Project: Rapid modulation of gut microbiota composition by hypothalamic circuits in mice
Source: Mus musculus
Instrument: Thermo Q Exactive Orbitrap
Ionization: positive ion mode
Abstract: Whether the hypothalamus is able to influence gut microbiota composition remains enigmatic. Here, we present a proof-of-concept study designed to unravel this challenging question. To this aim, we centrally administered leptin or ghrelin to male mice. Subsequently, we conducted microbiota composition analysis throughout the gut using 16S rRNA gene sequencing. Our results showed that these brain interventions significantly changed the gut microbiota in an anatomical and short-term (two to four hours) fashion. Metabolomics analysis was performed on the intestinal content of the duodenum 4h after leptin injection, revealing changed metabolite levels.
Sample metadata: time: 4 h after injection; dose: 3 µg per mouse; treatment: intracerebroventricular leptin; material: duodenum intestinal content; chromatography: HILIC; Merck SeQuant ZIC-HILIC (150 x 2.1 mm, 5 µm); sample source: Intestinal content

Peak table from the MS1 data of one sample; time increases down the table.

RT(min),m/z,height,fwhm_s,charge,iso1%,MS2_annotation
7.75,144.102,1.9e6,13,-,-,C7H14NO2+
7.80,83.060,1.5e8,19,1,0,
7.80,482.324,4.1e7,13,1,23,
7.80,480.308,8.2e6,13,1,23,
7.80,95.060,7.6e6,121,-,-,C5H7N2+
7.80,188.128,3.5e6,13,-,-,C9H18NO3+
7.85,229.154,7.5e7,13,1,11,
7.85,454.292,2.1e7,13,1,21,LPE 16:0; C21H44NO7P [M+H]+
7.85,495.296,6.2e6,13,1,28,C28H39N4O4+
7.91,160.133,6.2e8,16,1,9,C8H18NO2+
7.91,132.102,4.1e6,26,-,-,C6H14NO2+
7.96,83.060,1.5e8,19,1,0,
7.96,207.113,2.4e7,13,-,-,C11H15N2O2+
7.96,81.045,1.8e7,59,-,-,C4H5N2+
7.96,160.128,4.6e6,13,-,-,
7.96,160.126,4.0e6,13,-,-,
7.96,316.223,3.8e6,13,1,17,C15H30N3O4+
7.96,328.223,2.7e6,16,1,15,
7.96,100.076,2.5e6,13,-,-,
7.96,265.154,2.3e6,10,-,-,Valylphenylalanine; C14H20N2O3 [M+H]+
8.07,834.600,1.2e7,10,1,51,PC 40:6; C48H84NO8P [M+H]+
8.07,830.568,3.9e6,13,-,-,
8.07,766.574,3.1e6,10,1,48,PC O-36:5; C44H80NO7P [M+H]+
8.07,123.055,2.7e6,20,-,-,
8.13,810.600,3.8e7,13,1,49,PC 38:4; C46H84NO8P [M+H]+
8.13,806.569,1.4e7,13,1,51,PC 38:6; C46H80NO8P [M+H]+
8.13,808.583,1.1e7,13,1,48,
8.13,384.114,5.4e6,13,1,16,C14H18N5O8+
8.18,782.569,9.7e7,13,1,48,
8.18,780.553,3.6e6,13,1,50,PC 36:5; C44H78NO8P [M+H]+
8.24,784.582,3.9e7,13,1,43,
8.24,302.207,3.9e6,13,1,16,C14H28N3O4+
8.24,756.553,2.9e6,10,1,50,PC 34:3; C42H78NO8P [M+H]+
8.29,166.078,2.1e6,10,-,-,
8.35,166.086,2.9e8,13,1,10,
8.35,758.569,8.7e7,17,1,48,PC 34:2; C42H80NO8P [M+H]+
8.35,786.600,6.2e7,17,1,47,PC 36:2; C44H84NO8P [M+H]+
8.35,120.081,4.7e7,13,1,9,C8H10N+
8.35,84.284,4.9e6,10,-,-,
8.35,87.399,3.4e6,13,-,-,
8.35,207.113,2.1e6,10,-,-,C11H15N2O2+
8.40,734.568,4.8e6,10,1,44,
8.40,215.139,3.5e6,10,-,-,
8.46,182.030,6.2e6,13,-,-,C5H12NO2S2+
8.46,205.126,2.1e6,13,-,-,
8.51,104.105,1.6e7,26,-,-,
8.51,81.045,1.4e7,16,-,-,
8.51,104.135,6.0e6,16,-,-,
8.51,104.102,5.5e6,13,1,12,
8.51,104.078,5.3e6,13,-,-,
8.51,332.217,4.2e6,13,1,20,
8.56,104.107,2.0e9,16,1,6,C5H14NO [M]+
8.56,132.102,1.6e9,13,1,7,
8.56,86.096,4.7e7,13,1,5,
8.56,207.206,3.9e7,9,-,-,
8.56,105.104,7.8e6,16,1,8,
8.56,133.099,5.5e6,9,-,-,
8.56,60.081,4.0e6,16,1,10,
8.56,373.244,2.1e6,13,1,16,
8.61,104.111,1.5e7,19,-,-,
8.61,132.108,5.5e6,16,-,-,
8.66,204.123,3.1e7,13,-,-,Acetylcarnitine; C9H17NO4 [M+H]+
8.66,114.066,2.0e7,16,1,5,
8.66,366.202,4.4e6,9,-,-,
8.66,104.079,3.5e6,16,-,-,
8.72,203.139,2.0e7,13,1,9,
8.72,229.154,4.5e6,13,1,11,
8.72,123.055,3.0e6,29,1,7,Nicotinamide; C6H6N2O [M+H]+
8.72,813.684,2.0e6,10,1,54,SM 42:2;O2; C47H93N2O6P [M+H]+
8.77,703.574,1.0e8,13,1,42,
8.77,139.119,7.6e7,13,-,-,
8.77,262.164,3.7e6,13,1,14,CAR 5:0;O; C12H23NO5 [M+H]+
8.77,138.116,3.7e6,13,-,-,
8.77,92.110,2.4e6,13,-,-,
8.77,701.558,2.1e6,10,-,-,SM 34:2;O2; C39H77N2O6P [M+H]+
8.83,83.060,1.1e8,19,1,4,
8.83,146.117,5.0e7,13,1,8,C7H16NO2+
8.83,86.096,8.9e6,16,-,-,C5H12N+
8.83,689.558,5.6e6,13,1,41,
8.88,205.097,1.9e8,13,-,-,Tryptophan; C11H12N2O2 [M+H]+
8.88,237.123,6.2e6,13,-,-,C12H17N2O3+
8.88,90.055,4.3e6,16,-,-,
8.88,416.250,3.7e6,10,-,-,
8.88,151.061,3.2e6,39,-,-,C6H7N4O+
8.88,568.339,2.9e6,10,-,-,LPC 22:6; C30H50NO7P [M+H]+
8.93,520.340,4.3e7,10,1,27,LPC 18:2; C26H50NO7P [M+H]+
8.93,81.045,1.8e7,36,-,-,
8.93,284.099,8.3e6,10,-,-,C10H14N5O5+
8.93,248.149,5.9e6,13,-,-,CAR 4:0;O; C11H21NO5 [M+H]+
8.99,83.060,1.1e8,52,-,-,
8.99,116.107,1.4e7,13,-,-,C6H14NO+
9.04,524.371,9.6e7,13,1,29,LPC 18:0; C26H54NO7P [M+H]+
9.04,522.356,1.3e7,16,1,28,LPC 18:1; C26H52NO7P [M+H]+
9.04,90.091,1.3e7,29,1,4,
9.04,613.281,6.1e6,13,1,31,
9.04,233.149,2.8e6,13,-,-,
9.04,510.355,2.6e6,10,-,-,
9.10,496.340,2.6e8,13,1,26,LPC 16:0; C24H50NO7P [M+H]+
9.10,83.060,1.0e8,10,-,-,
9.10,103.087,1.1e7,10,-,-,C4H11N2O+
9.10,494.324,4.2e6,10,1,24,
9.15,150.058,2.0e8,13,1,7,Methionine; C5H11NO2S [M+H]+
9.15,133.032,1.5e7,10,1,4,C5H9O2S+
9.15,172.097,6.2e6,10,1,8,
9.31,120.102,2.8e8,13,1,0,
9.31,137.071,3.4e7,10,1,7,1-Methylnicotinamide; C7H9N2O [M]+
9.31,81.045,2.0e7,48,-,-,
9.31,121.105,1.5e7,16,1,2,
9.31,102.091,1.0e7,19,1,5,C5H12NO+
9.31,95.060,7.8e6,45,-,-,C5H7N2+
9.31,114.066,7.2e6,29,-,-,
9.31,123.055,3.8e6,48,-,-,Nicotinamide; C6H6N2O [M+H]+
9.31,141.113,2.9e6,16,-,-,
9.36,244.092,6.6e6,10,-,-,
9.36,261.144,4.9e6,16,1,11,C11H21N2O5+
9.36,112.051,2.7e6,13,-,-,
9.36,114.091,2.5e6,19,1,7,C6H12NO+
9.42,334.185,3.2e6,13,1,17,
9.42,161.092,2.5e6,13,-,-,
9.47,146.092,1.5e8,13,-,-,4-guanidinobutanoic acid; C5H11N3O2 [M+H]+
9.47,104.107,2.2e7,22,1,6,
9.47,189.123,1.9e7,16,1,8,C8H17N2O3+
9.47,375.223,3.0e6,13,1,18,
9.53,248.149,1.9e7,16,1,12,CAR 4:0;O; C11H21NO5 [M+H]+
9.53,223.107,8.5e6,13,1,11,
9.53,148.097,2.0e6,13,-,-,
9.58,72.081,3.7e7,16,1,4,
9.58,119.083,2.3e6,13,-,-,
9.58,239.052,2.1e6,13,-,-,C7H15N2O3S2+
9.58,118.081,2.0e6,10,-,-,
9.63,118.086,9.1e8,13,1,0,
9.63,177.102,9.1e7,10,1,11,
9.63,160.076,6.0e7,10,-,-,
9.63,124.100,5.8e7,13,-,-,
9.63,119.090,5.2e7,13,1,2,
9.63,387.223,2.7e6,13,1,16,C17H31N4O6+
9.63,123.097,2.4e6,13,-,-,
9.63,77.091,2.0e6,13,-,-,
9.69,114.066,6.5e6,38,-,-,
9.69,345.213,4.3e6,13,1,15,
9.69,233.149,2.5e6,23,1,11,
9.74,260.160,5.1e6,13,1,11,C11H22N3O4+
9.74,246.145,3.8e6,13,-,-,C10H20N3O4+
9.79,219.134,9.3e6,19,1,9,
9.79,253.118,5.0e6,13,1,12,C12H17N2O4+
9.79,221.095,2.1e6,19,1,7,
9.85,189.123,1.3e7,13,1,8,C8H17N2O3+
9.85,157.097,6.2e6,13,1,8,C7H13N2O2+
9.85,158.117,2.2e6,16,-,-,C8H16NO2+
9.90,182.081,2.9e8,10,1,10,Tyrosine; C9H11NO3 [M+H]+
9.90,136.076,2.4e7,10,-,-,C8H10NO+
9.90,165.055,2.2e7,10,-,-,C9H9O3+
9.90,192.108,1.5e7,10,-,-,
9.90,131.081,1.2e7,13,-,-,C5H11N2O2+
9.90,123.044,8.8e6,10,-,-,
9.90,95.060,8.3e6,39,-,-,C5H7N2+
9.90,141.113,4.8e6,57,-,-,
9.90,290.171,2.0e6,16,1,12,
9.96,123.055,2.2e6,25,-,-,Nicotinamide; C6H6N2O [M+H]+
10.01,119.083,5.2e6,10,-,-,
10.01,130.086,3.5e6,22,-,-,C6H12NO2+
10.06,118.086,1.6e9,13,1,0,
10.06,119.089,9.5e7,13,1,6,
10.06,235.165,6.4e7,13,-,-,
10.06,138.055,1.2e7,13,-,-,C7H8NO2+
10.06,139.119,7.7e6,19,-,-,
10.06,144.102,6.2e6,13,1,7,
10.06,140.068,2.2e6,13,-,-,
10.11,81.045,2.0e7,32,-,-,
10.11,119.083,6.2e6,13,-,-,
10.11,118.090,6.0e6,19,1,7,
10.11,86.096,5.9e6,16,1,6,C5H12N+
10.11,216.098,2.1e6,13,-,-,C8H14N3O4+
10.17,116.071,7.2e8,13,1,6,C5H10NO2+
10.17,132.102,2.3e8,35,1,7,C6H14NO2+
10.17,122.084,9.4e7,13,-,-,
10.17,72.081,8.6e6,16,-,-,
10.17,231.134,4.9e6,9,-,-,C10H19N2O4+
10.17,117.068,2.5e6,9,-,-,
10.22,104.070,4.4e6,13,-,-,
10.22,116.074,2.8e6,13,-,-,
10.32,95.060,8.8e6,28,-,-,C5H7N2+
10.32,84.064,4.0e6,28,-,-,
10.32,262.128,3.8e6,13,-,-,CAR 4:1;O2; C11H19NO6 [M+H]+
10.38,104.071,7.6e7,13,1,4,
10.38,81.045,2.2e7,28,1,5,
10.38,114.066,7.9e6,19,-,-,
10.38,87.044,6.5e6,13,-,-,
10.38,90.091,5.8e6,38,-,-,
10.38,86.060,3.5e6,13,-,-,C4H8NO+
10.43,166.086,5.1e7,54,1,10,Phenylalanine; C9H11NO2 [M+H]+
10.43,150.058,3.3e7,47,1,16,Methionine; C5H11NO2S [M+H]+
10.43,120.081,8.5e6,47,1,8,C8H10N+
10.43,72.081,7.0e6,25,-,-,
10.43,86.096,5.9e6,22,-,-,
10.43,255.097,4.7e6,13,-,-,Nicotinamide riboside; C11H15N2O5 [M]+
10.43,123.055,3.8e6,13,1,7,
10.43,175.108,3.8e6,13,-,-,
10.43,122.027,3.7e6,31,-,-,
10.43,156.072,3.6e6,50,-,-,
